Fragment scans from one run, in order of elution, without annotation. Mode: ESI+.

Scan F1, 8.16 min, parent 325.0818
67.0582 3
69.0315 4
79.0510 4
81.0669 4
82.0727 5
91.0509 4
93.0679 6
95.0849 7
97.0237 4
105.0682 10
107.0464 3
107.0866 7
109.0987 5
123.1187 9
133.0955 4
135.0450 4
137.0936 3
145.0261 11
145.0990 3
159.1160 5
163.0384 100
164.0417 8
177.0568 11
181.0771 3
203.1461 3
250.0970 3
265.1193 3
269.1955 3

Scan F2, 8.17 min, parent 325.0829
69.0332 3
79.0535 4
81.0861 4
85.0282 5
93.0713 4
95.0834 8
97.0275 7
97.0650 4
109.0633 4
109.0974 14
111.0745 3
121.0969 5
133.0995 4
135.0463 10
145.0276 18
145.0973 4
147.1189 3
149.1297 3
151.1794 3
153.0923 3
157.0998 4
161.1301 5
163.0382 100
164.0412 12
175.1516 6
177.0592 5
185.1329 3
199.1396 3

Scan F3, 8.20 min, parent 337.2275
79.0527 58
81.0704 86
91.0534 39
93.0701 82
95.0855 95
105.0700 51
107.0850 91
109.0644 33
109.1005 83
119.0845 89
121.1013 96
123.0772 36
131.0848 54
133.1013 85
135.1158 74
145.1008 70
147.1145 100
149.1332 33
157.1012 41
159.1184 41
161.1326 50
171.1203 38
173.1306 37
175.1483 34
185.1292 28
199.1483 40
213.1621 40
255.2091 39

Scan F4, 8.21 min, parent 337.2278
67.0545 33
79.0530 36
81.0687 73
91.0531 28
93.0695 78
95.0849 93
105.0692 47
107.0848 82
109.0654 23
109.1003 55
119.0855 70
121.1008 100
123.1184 25
131.0845 52
133.1015 91
135.1166 67
145.0993 68
147.1173 79
149.1293 28
157.0999 28
159.1152 42
161.1329 53
171.1190 33
173.1308 35
199.1478 28
213.1631 35
301.2158 39
319.2210 22

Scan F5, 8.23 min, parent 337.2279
69.0697 25
79.0544 44
81.0691 86
91.0529 51
93.0695 82
95.0853 100
105.0688 66
107.0853 80
109.1007 83
119.0850 91
121.1005 98
131.0851 43
133.1013 79
135.1159 72
143.0857 33
145.1017 64
147.1158 81
149.1306 29
159.1157 60
161.1338 30
171.1169 40
173.1318 60
175.1436 26
185.1300 29
199.1484 41
213.1587 40
255.2117 25
301.2119 35

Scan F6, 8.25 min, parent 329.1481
69.0326 15
69.0664 7
79.0533 10
81.0347 11
81.0706 21
82.0724 7
85.0296 9
93.0350 7
93.0686 21
94.0740 6
95.0830 14
97.0320 10
99.0440 5
101.0949 5
105.0668 7
107.0793 5
109.0970 6
110.0423 6
111.0436 7
117.0622 6
121.1009 36
123.1173 5
149.0951 100
150.0998 29
163.0751 7
167.1014 10
173.1273 6
273.1479 6

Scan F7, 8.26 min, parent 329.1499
69.0329 11
79.0539 7
81.0347 10
81.0709 18
85.0291 15
93.0426 7
93.0695 27
97.0270 16
105.0740 6
107.0866 5
109.0293 7
109.1030 10
111.0452 20
121.1017 27
123.1160 5
125.0577 10
127.0372 12
131.0463 6
139.0819 5
139.1129 5
147.1246 6
149.0967 100
150.0939 11
167.1089 13
180.0875 6
277.1977 5
293.1354 8
294.1437 6

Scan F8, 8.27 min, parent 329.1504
67.0559 4
69.0325 5
79.0549 12
81.0321 7
81.0671 18
83.0850 4
85.0289 6
93.0332 6
93.0720 12
94.0735 4
95.0476 4
95.0819 4
97.0259 9
99.0399 4
109.1014 4
111.0426 16
121.1012 25
123.0844 5
127.0390 5
133.1022 4
139.1125 6
149.0969 100
150.1097 4
167.1057 13
177.1624 4
247.1526 5
279.1909 8
293.1389 8

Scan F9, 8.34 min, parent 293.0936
83.0482 2
91.0534 8
95.0892 3
119.0482 12
147.0434 100
148.0458 10
201.1467 2

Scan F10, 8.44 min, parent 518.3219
95.0829 8
109.0976 21
110.1047 5
121.0994 9
123.1146 21
135.1214 8
147.1196 7
193.1252 5
215.1479 6
257.2220 24
267.2141 13
268.2119 11
273.2350 6
275.2489 7
285.2187 18
303.2307 86
304.2380 16
321.2396 100
322.2434 18

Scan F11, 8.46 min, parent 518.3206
95.0848 15
109.0981 15
116.0817 5
123.1163 17
123.1435 6
135.1155 8
145.1000 6
159.1187 6
175.1444 6
179.1038 6
219.1738 5
229.1580 5
248.1702 7
251.1651 5
251.1997 6
257.1178 5
257.2288 23
258.2624 5
265.2333 5
267.2205 6
275.2322 9
276.2410 6
285.2182 23
286.2289 10
303.2307 100
304.2337 25
321.2404 95
322.2466 23

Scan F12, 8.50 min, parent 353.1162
69.0701 8
81.0708 12
83.0815 8
93.0692 16
95.0844 16
97.0666 8
105.0680 9
107.0843 19
109.0633 7
109.1008 10
111.0392 8
119.0500 10
119.0893 8
121.1005 15
131.0886 8
135.0762 7
135.1181 9
145.0990 21
147.1156 8
151.0730 11
161.1378 10
163.1106 13
167.1070 8
175.0393 32
175.1113 9
179.1046 7
207.0639 100
271.2041 13

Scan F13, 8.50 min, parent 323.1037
67.0533 6
69.0695 8
81.0674 12
91.0526 4
93.0685 8
95.0866 11
96.0857 5
105.0696 6
107.0833 9
109.1020 9
117.0314 8
119.0863 8
121.0997 10
123.0826 6
133.1008 9
135.1144 8
145.0268 33
145.0993 4
146.0316 7
147.1136 5
151.1029 5
161.1255 6
163.0414 4
163.1064 4
173.1338 5
177.0547 100
178.0561 16
243.2108 4

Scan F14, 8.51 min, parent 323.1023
67.0542 3
81.0683 7
91.0523 3
93.0702 8
95.0851 7
105.0686 6
107.0888 4
109.1022 7
111.0806 4
117.0319 4
121.1001 8
125.0573 5
133.1034 6
135.1145 6
137.0575 4
145.0285 23
147.1171 5
149.0577 4
149.0912 3
159.1177 5
161.1327 4
163.0373 5
163.1135 4
169.1027 3
175.1272 3
177.0548 100
178.0580 12
287.2016 3

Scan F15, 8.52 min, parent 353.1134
81.0699 11
95.0844 15
97.0712 9
105.0676 17
107.0855 15
109.1044 10
119.0522 9
119.0843 14
121.1018 19
131.0856 9
133.1033 12
137.0632 9
137.0928 9
143.0866 10
147.0439 9
149.1305 10
157.0983 9
159.1148 10
161.1302 11
175.0395 33
201.1290 14
207.0643 100
208.0662 19
211.1406 9
255.2059 9
271.1989 10
289.2183 12
301.1960 9

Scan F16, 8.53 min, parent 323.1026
81.0686 5
83.0474 2
83.0835 2
93.0718 4
95.0502 2
95.0849 6
97.0631 3
105.0689 3
107.0842 5
109.1008 4
111.0433 4
117.0322 4
119.0864 3
121.1001 4
123.1164 3
125.0559 2
133.1021 3
137.0648 2
145.0273 32
147.1162 4
149.0920 2
159.1130 2
161.1321 3
163.0372 2
177.0538 100
178.0552 12
231.0619 2

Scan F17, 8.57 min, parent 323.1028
81.0690 6
83.0466 3
93.0710 5
95.0845 7
105.0721 3
107.0865 4
109.0981 4
111.0436 2
117.0340 4
119.0856 2
121.1011 4
133.1035 4
135.1167 6
137.0597 3
145.0284 26
145.0985 2
146.0359 2
147.1158 2
149.0569 3
149.1325 2
161.1304 3
177.0535 100
178.0568 12
189.1583 2

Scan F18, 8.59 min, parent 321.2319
81.0683 18
83.0868 5
93.0699 14
95.0833 14
97.0683 4
105.0697 9
107.0450 5
107.0856 11
109.0990 10
111.0451 5
117.0337 6
119.0826 11
121.1010 14
123.1174 9
131.0856 5
133.1003 8
135.1170 5
137.0584 4
145.0288 28
145.1019 11
147.1202 5
149.1271 5
159.1095 8
169.1000 5
177.0561 100
187.1441 4
229.1547 4
257.2192 5

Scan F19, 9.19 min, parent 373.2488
71.0488 18
81.0692 20
95.0850 40
107.0833 25
109.1017 36
113.0945 21
121.1007 22
127.1073 15
137.0946 22
147.1173 25
149.1292 25
161.1330 18
163.1480 14
175.1585 16
181.1204 15
193.1226 14
195.1356 22
199.1486 23
215.1429 21
217.1513 15
233.1514 17
235.1697 30
255.2059 15
291.2235 19
301.2159 100
302.2175 14
303.2261 17
339.2487 20

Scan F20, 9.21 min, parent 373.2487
81.0686 14
95.0844 62
107.0835 31
109.1003 40
113.0963 18
119.0850 18
121.1041 14
123.1142 18
133.0986 19
135.0779 19
137.0963 14
139.1069 14
149.1302 13
161.1311 24
165.1294 15
197.1304 15
207.1348 14
215.1453 38
233.1555 15
235.1663 15
253.1811 18
273.2213 18
283.2085 19
291.2340 20
301.2126 100
302.2171 23
303.2372 13
339.2484 15

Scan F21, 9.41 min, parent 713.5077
128.1330 4
201.1057 4
233.1582 4
264.1941 4
285.2238 7
289.1917 3
303.2293 32
304.2367 5
305.2354 4
319.2259 5
321.2393 87
322.2431 14
323.1771 4
323.2375 3
339.2512 100
340.2583 24
340.3311 5
341.2522 5
357.2633 64
358.2705 17
359.2922 3
386.2380 3
416.3168 3
623.4201 4
641.4397 3
659.4263 3
659.5089 3

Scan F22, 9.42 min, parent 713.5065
201.1611 4
221.1458 3
285.2176 4
303.2298 32
304.2320 5
308.2253 4
319.2322 3
321.2408 69
322.2502 17
325.2530 4
337.2234 5
339.2519 100
340.2587 15
341.2615 3
357.2611 60
358.2698 10
359.2715 8
381.2319 3
465.2886 4
641.4559 3

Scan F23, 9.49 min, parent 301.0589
67.0555 7
69.0707 6
79.0637 7
81.0682 21
91.0533 6
93.0699 14
95.0864 17
105.0684 15
107.0853 9
109.1008 8
111.0404 7
111.0747 11
119.0474 7
121.0995 6
125.0933 6
133.1011 18
145.0998 11
149.1346 6
151.0700 6
156.1028 7
159.1224 10
173.1375 6
223.1480 8
258.0527 9
259.0551 6
286.0425 100
287.0520 21
299.2231 7

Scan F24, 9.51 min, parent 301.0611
67.0542 5
79.0532 6
81.0677 10
93.0674 5
95.0837 4
105.0667 7
107.0882 5
119.0829 4
121.0970 9
123.1116 6
131.0863 12
133.1016 4
135.1134 3
145.1037 6
149.0942 3
157.1017 6
161.1379 4
175.1477 5
185.1298 4
199.1505 5
225.1727 5
227.1873 3
229.1584 4
258.0570 7
283.2545 4
286.0447 100
287.0616 6
288.0494 6

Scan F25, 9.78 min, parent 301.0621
69.0742 4
79.0531 4
93.0695 5
95.0850 5
109.0996 6
123.1082 7
131.0805 10
133.0798 4
133.1098 6
145.0976 5
147.1177 12
149.0932 5
157.1009 5
189.1203 6
197.1238 5
217.1633 4
229.1679 5
250.8490 4
255.2098 5
259.0733 4
285.0392 12
286.0464 100
287.0567 18
301.0642 61

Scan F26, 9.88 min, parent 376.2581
71.0499 11
95.0493 5
95.0822 5
105.0673 6
109.0785 5
122.1106 8
135.1276 8
145.1036 7
147.1189 5
150.1388 5
159.1163 5
163.1500 5
167.1021 5
193.1222 5
235.1714 13
237.1585 6
259.2238 5
269.1812 5
287.2023 9
305.2109 35
307.2206 5
321.1974 5
323.2185 100
324.2267 36
341.1833 5

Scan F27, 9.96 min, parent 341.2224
69.0346 30
69.0709 26
71.0496 65
81.0698 56
93.0692 66
95.0840 100
97.1047 33
105.0678 45
107.0855 63
109.1019 29
111.0795 30
119.0853 31
121.1005 53
123.0803 26
123.1152 60
131.0847 34
133.1017 56
135.1169 73
139.0732 55
147.1171 78
149.1297 47
151.1119 28
173.1294 28
195.1416 30
235.1685 33
287.1985 35
305.2092 92
323.2158 64

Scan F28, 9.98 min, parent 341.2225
69.0312 32
69.0690 27
71.0476 100
81.0683 58
83.0842 55
93.0695 61
95.0851 92
97.0999 27
105.0696 30
107.0859 65
109.1003 48
111.0788 36
121.1032 40
123.1178 35
133.1002 40
135.1158 50
137.1310 25
139.0739 39
147.1189 50
149.1303 68
163.1113 30
165.1261 24
175.1139 30
177.1260 25
193.1224 30
235.1678 40
305.2102 94
323.2216 45

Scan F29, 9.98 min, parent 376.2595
67.0573 4
71.0479 8
81.0696 4
95.0853 4
97.0246 4
135.1014 4
139.0759 7
147.1132 6
149.1331 4
159.1142 4
175.1042 4
177.1238 4
178.1301 4
181.1212 4
199.1416 6
235.1678 16
236.1710 4
251.1639 5
253.1795 4
269.2002 4
287.1928 13
305.2104 37
306.2091 9
323.2211 100
324.2243 40
325.2183 6
325.2724 5
341.2207 6

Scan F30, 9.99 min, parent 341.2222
69.0686 21
71.0483 100
81.0692 50
93.0700 38
95.0844 47
105.0684 32
107.0843 27
109.0651 17
109.1010 44
111.0805 17
119.0849 25
121.0649 16
121.1002 36
123.1155 19
133.1018 34
135.1169 36
139.0739 25
145.0991 17
147.1165 42
149.0943 16
149.1337 47
159.1165 24
193.1186 17
235.1680 43
287.1960 26
305.2111 75
323.2222 49
324.2288 18

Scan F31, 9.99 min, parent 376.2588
71.0486 10
81.0708 4
107.0841 5
119.0818 4
121.1070 3
123.1207 3
127.0793 3
135.1155 2
139.0723 4
147.1210 3
149.1325 5
193.1204 3
195.1345 3
213.1435 5
217.1552 3
221.1942 3
235.1712 9
236.1680 3
251.1789 4
253.1731 3
269.2006 5
277.2230 3
287.1964 7
305.2107 29
306.2078 6
323.2197 100
324.2182 21
325.2258 5

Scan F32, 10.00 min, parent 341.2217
69.0335 20
69.0692 22
71.0489 79
81.0695 41
93.0691 50
95.0851 52
97.0669 19
105.0708 33
107.0875 38
109.0981 40
111.0811 27
121.0649 19
121.1017 34
123.1168 28
133.0994 24
135.1160 29
139.0746 36
147.1163 48
149.0935 23
149.1314 41
159.1129 24
175.1122 27
193.1218 22
235.1667 40
287.2039 20
305.2096 100
306.2118 23
323.2233 53

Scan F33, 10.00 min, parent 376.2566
71.0466 6
81.0678 8
93.0685 4
95.0881 6
109.0988 5
123.1195 5
139.0724 5
149.0947 5
149.1260 4
175.1068 4
195.1400 4
199.1324 5
213.1451 5
235.1689 16
236.1684 9
251.1487 5
253.1746 9
265.2831 4
270.2003 4
277.2079 5
287.1970 10
288.2008 5
305.2069 47
305.2801 5
306.2119 9
323.2196 100
324.2256 26
325.2309 6

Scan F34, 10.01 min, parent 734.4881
143.0195 5
322.2333 4
323.2155 11
324.2138 5
339.2514 7
341.2310 100
342.2318 27
353.9933 4
358.2430 8
359.2409 8
376.2639 20
377.2646 4
381.2599 6
701.4103 4

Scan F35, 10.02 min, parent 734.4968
105.0781 5
303.2325 4
315.1980 3
320.2457 4
323.2180 15
324.2138 3
339.2734 7
341.2302 100
341.4005 3
342.2391 25
357.2603 4
358.2465 9
359.2458 5
376.2851 7
679.3867 3

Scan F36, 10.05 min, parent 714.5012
180.0542 3
237.1802 4
251.1661 4
303.2391 11
317.2185 3
321.2422 29
322.2422 9
322.3217 4
323.2194 12
324.2224 5
341.2284 100
342.2354 16
343.2364 3
351.1743 3
352.2836 3
356.2768 58
356.4354 4
357.2793 11
358.2267 4
359.2442 6
376.2785 9
379.2070 3
437.2390 4
677.3903 3
696.5609 3

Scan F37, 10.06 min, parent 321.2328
67.0546 30
69.0699 22
79.0539 26
81.0686 61
83.0847 23
93.0700 63
95.0860 84
105.0690 54
107.0850 100
109.0647 21
109.1010 73
119.0857 31
121.1015 66
123.1170 34
131.0832 37
133.0999 35
135.1151 45
139.0733 24
145.1021 28
147.1147 47
149.1311 33
159.1178 21
161.1347 25
173.1297 27
175.1111 22
175.1473 22
235.1648 23
305.2070 32

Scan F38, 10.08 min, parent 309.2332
69.0688 34
81.0696 55
83.0854 21
91.0544 20
93.0699 45
95.0854 100
105.0711 21
107.0843 48
109.0993 52
119.0840 17
121.0995 67
123.1144 47
131.0851 13
133.0993 34
135.1161 51
137.1286 18
147.1155 41
149.1328 40
161.1302 18
163.1465 22
173.1299 23
177.1264 18
189.1592 15
199.1512 15
245.2294 15
255.2052 37
273.2228 25
291.2259 18

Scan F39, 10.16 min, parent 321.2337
69.0703 27
71.0491 32
81.0706 68
83.0860 23
91.0517 30
93.0702 100
95.0865 67
105.0690 41
107.0841 85
109.1010 83
119.0861 45
121.1005 71
123.1147 32
131.0861 29
133.0998 50
135.1165 58
139.0739 23
145.1000 40
147.1149 73
149.1326 20
159.1190 28
161.1315 33
173.1312 24
175.1087 20
175.1470 22
187.1457 20
201.1603 22
305.2072 20

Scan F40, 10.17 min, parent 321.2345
69.0675 37
79.0538 41
81.0699 90
83.0838 21
91.0557 26
93.0682 79
95.0851 99
105.0703 44
107.0854 100
109.0645 16
109.1021 82
119.0861 60
121.1011 85
123.1165 58
131.0846 18
133.1017 58
135.1161 56
145.0999 27
147.1158 43
149.1323 34
159.1186 24
161.1323 26
163.1495 25
175.1454 25
187.1479 22
257.2210 24
285.2188 18
305.2114 17

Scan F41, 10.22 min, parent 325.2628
67.0540 20
69.0686 38
79.0551 12
81.0691 68
83.0859 16
93.0684 56
95.0849 100
97.1021 19
105.0733 19
107.0858 66
109.0636 17
109.1004 62
119.0835 31
121.0997 47
123.1150 24
133.1010 22
134.1026 12
135.1171 42
137.1307 33
147.1166 27
149.1322 24
161.1348 31
163.1477 26
175.1517 16
187.1481 17
189.1613 17
307.2629 63
308.2601 12

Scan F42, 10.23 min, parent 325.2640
67.0539 30
69.0683 31
79.0538 17
81.0695 73
82.0742 14
83.0848 30
93.0696 45
95.0843 100
97.0995 19
105.0682 27
107.0848 60
109.1001 99
119.0826 28
121.1005 50
123.1171 40
133.1025 24
135.1160 38
137.1334 15
145.0996 14
147.1219 20
149.1315 44
161.1319 29
163.1505 27
165.1555 14
173.1331 14
215.1800 14
307.2627 64
308.2641 25

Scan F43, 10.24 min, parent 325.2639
67.0528 26
69.0705 29
81.0694 66
83.0856 38
91.0517 28
93.0691 57
95.0849 97
97.0636 22
97.1008 17
105.0704 21
107.0842 60
109.1002 100
111.0795 22
119.0859 28
121.1003 53
123.0777 18
123.1161 45
131.0830 16
133.0996 28
135.1158 53
137.1309 23
147.1171 19
149.1308 42
161.1344 25
215.1766 17
289.2511 16
307.2630 64
308.2652 26

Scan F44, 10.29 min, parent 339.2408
79.0511 7
81.0701 16
83.0480 100
93.0688 8
95.0833 25
97.0636 8
99.0807 10
105.0693 13
107.0856 16
109.0630 9
109.1047 7
111.0793 8
119.0853 10
121.1029 18
123.1139 14
127.0765 11
131.0922 7
135.1164 7
139.0731 9
145.1014 9
147.0851 11
147.1178 8
149.0975 8
149.1322 11
161.1317 9
213.1669 7
303.1850 12
323.2218 7

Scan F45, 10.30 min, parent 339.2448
69.0689 15
71.0487 11
79.0542 9
81.0706 31
83.0487 100
83.0848 13
84.0563 11
93.0718 11
95.0834 29
97.0986 8
99.0793 13
105.0690 18
107.0846 31
109.0641 11
109.0997 26
119.0842 10
121.1015 17
127.0753 9
133.1015 13
135.1136 26
147.1140 20
149.1339 12
161.1328 14
163.1537 9
179.1023 8
179.1361 9
205.1547 8
303.1927 13

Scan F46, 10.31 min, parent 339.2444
67.0538 9
69.0662 13
71.0496 16
79.0553 11
81.0700 35
83.0486 100
83.0899 12
93.0707 23
95.0831 47
107.0853 20
109.0993 28
121.1019 13
123.1160 11
127.0742 18
131.0822 9
133.1015 11
135.0799 17
135.1139 17
143.0841 9
145.1005 10
147.1156 18
161.1308 16
163.1492 9
201.1678 11
303.1871 13
303.2392 13
305.2390 9
339.2475 11

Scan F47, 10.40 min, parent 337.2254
81.0707 49
93.0695 30
95.0849 80
105.0695 21
107.0851 56
109.1003 65
119.0867 23
121.1010 41
123.0790 19
123.1153 27
133.0993 44
135.1151 29
137.0948 30
147.1143 55
149.0982 25
149.1304 52
151.1119 25
159.1157 53
161.1297 24
185.1303 26
199.1451 26
255.2088 85
265.1951 20
273.2190 53
283.2047 34
301.2151 100
302.2181 34
319.2293 24

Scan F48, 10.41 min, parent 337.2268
81.0692 39
93.0698 40
95.0852 90
105.0687 22
107.0859 46
109.1003 43
119.0855 30
121.1013 45
123.1185 31
125.0939 22
131.0833 19
133.1021 41
135.1181 37
137.0952 20
145.1032 22
147.1167 47
149.0938 33
149.1329 42
159.1163 48
161.1310 25
163.1470 20
175.1100 25
199.1480 22
255.2095 58
273.2194 62
283.2066 42
301.2149 100
319.2252 23

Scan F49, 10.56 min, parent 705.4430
219.1380 2
271.2153 3
289.1977 3
299.2005 17
300.2025 5
301.2144 10
317.2101 100
318.2145 20
319.2239 20
320.2344 4
321.2389 2
333.2123 2
335.2170 21
336.2248 4
337.2389 7
353.1802 3
605.4392 2
671.4746 2
687.3976 2

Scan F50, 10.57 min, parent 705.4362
139.0772 2
245.1317 3
253.1929 2
255.1922 2
271.2117 4
281.1809 2
289.2126 5
291.2349 2
299.2002 20
300.1989 4
301.2155 4
315.1944 2
317.2086 100
318.2090 23
319.2259 17
333.1948 3
335.2207 16
336.2209 3
337.2342 11
338.2396 2
339.2675 3
353.2336 3
627.4305 2

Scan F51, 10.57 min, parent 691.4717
121.0962 7
197.1365 7
257.2238 11
275.2307 16
285.2115 10
289.2080 8
290.2185 15
299.1968 26
301.2072 15
303.2292 59
304.2292 10
305.2396 6
307.2275 6
317.2151 100
318.2125 29
319.2283 24
320.2220 13
321.2400 66
322.2457 16
323.2276 11
332.2406 6
335.2191 28
336.2209 7
337.2405 14
339.2524 16
339.3094 8
637.3560 6
640.4268 7

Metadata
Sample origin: Eremophila metallicorum
MS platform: micrOTOF-Q II
Sample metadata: phylogenetic clade: h12; setting: eremean; material: leaf extract
Project: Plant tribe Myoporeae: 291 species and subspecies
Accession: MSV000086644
